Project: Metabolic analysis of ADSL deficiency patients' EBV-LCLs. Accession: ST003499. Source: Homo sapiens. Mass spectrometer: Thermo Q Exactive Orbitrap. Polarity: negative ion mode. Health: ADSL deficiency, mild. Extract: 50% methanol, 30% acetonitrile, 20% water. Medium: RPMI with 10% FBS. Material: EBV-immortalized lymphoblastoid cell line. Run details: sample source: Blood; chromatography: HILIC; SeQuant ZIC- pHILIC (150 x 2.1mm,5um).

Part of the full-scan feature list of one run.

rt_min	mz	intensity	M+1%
2.60	162.023	2.3e5	-
2.60	201.088	1.8e5	-
2.60	145.014	1.5e5	-
2.60	175.061	1.5e5	-
2.60	495.263	1.4e5	-
2.60	125.036	1.3e5	-
2.60	145.087	1.0e5	-
2.60	494.255	1.0e5	-
2.60	126.056	8.0e4	-
2.60	177.077	7.7e4	-
2.60	189.041	7.0e4	-
2.60	96.960	6.1e4	-
2.60	155.046	4.9e4	-
2.62	192.034	6.0e5	-
2.62	470.255	1.7e5	-
2.62	172.098	1.2e5	-
2.62	154.015	6.0e4	-
2.64	178.815	4.3e5	-
2.64	176.817	2.5e5	-
2.66	180.813	2.0e5	-
2.66	213.053	1.2e5	-
2.66	254.698	7.0e4	-
2.66	204.067	6.2e4	-
2.66	115.051	4.9e4	-
2.69	226.761	5.3e4	-
2.71	150.056	9.2e4	-
2.71	269.212	6.5e4	-
2.73	125.900	2.2e5	-
2.73	94.993	5.3e4	-
2.75	133.051	1.5e5	-
2.77	103.999	6.2e5	-
2.77	179.035	2.5e5	-
2.77	192.911	5.0e4	-
2.79	80.917	2.5e5	-
2.79	252.088	5.7e4	-
2.79	185.013	5.3e4	-
2.81	219.141	6.0e4	-
2.83	240.085	1.4e5	-
2.83	219.167	1.1e5	-
2.83	392.069	8.9e4	-
2.83	146.082	5.7e4	-
2.83	437.215	4.9e4	-
2.85	162.077	2.8e5	-
2.85	298.030	8.2e4	-
2.85	300.028	7.1e4	-
2.88	219.186	1.1e5	-
2.88	255.088	4.8e4	-
2.90	144.030	7.3e4	-
2.90	94.993	6.8e4	-
2.90	156.943	6.5e4	-
2.90	219.190	5.3e4	-
2.90	127.015	4.8e4	-
2.92	160.098	4.9e4	-
2.94	125.900	2.5e5	-
2.94	186.150	7.0e4	-
2.94	292.140	6.7e4	-
2.94	179.056	5.9e4	-
2.94	230.140	5.0e4	-
2.96	76.970	2.8e5	-
2.96	173.957	2.5e5	-
2.96	180.034	1.4e5	-
2.98	111.020	3.9e5	-
2.98	281.099	2.1e5	-
2.98	154.037	7.9e4	-
2.98	83.036	6.9e4	-
2.98	218.067	6.7e4	-
2.98	272.922	6.1e4	-
3.00	78.919	2.3e5	-
3.00	400.868	1.4e5	-
3.00	195.906	1.3e5	-
3.00	219.186	1.2e5	-
3.00	103.015	5.3e4	-
3.00	219.208	5.1e4	-
3.02	87.009	4.6e5	-
3.02	190.072	2.1e5	-
3.04	80.917	3.0e5	-
3.04	114.902	4.9e4	-
3.07	110.976	1.4e5	-
3.07	251.148	6.2e4	-
3.07	215.129	5.1e4	-
3.09	94.977	5.8e4	-
3.09	72.993	5.2e4	-
3.11	134.973	5.7e4	-
3.11	84.991	5.3e4	-
3.11	158.046	4.9e4	-
3.13	80.917	2.5e5	-
3.13	172.062	1.2e5	-
3.13	118.005	5.6e4	-
3.15	266.090	4.4e5	12
3.15	329.085	4.3e5	14
3.15	377.983	8.1e4	-
3.15	243.081	7.4e4	-
3.15	219.190	5.9e4	-
3.15	309.096	5.0e4	-
3.17	73.029	4.9e5	-
3.17	346.016	2.1e5	-
3.17	395.133	8.6e4	-
3.17	89.016	8.0e4	-
3.17	288.071	6.4e4	-
3.17	233.924	4.8e4	-
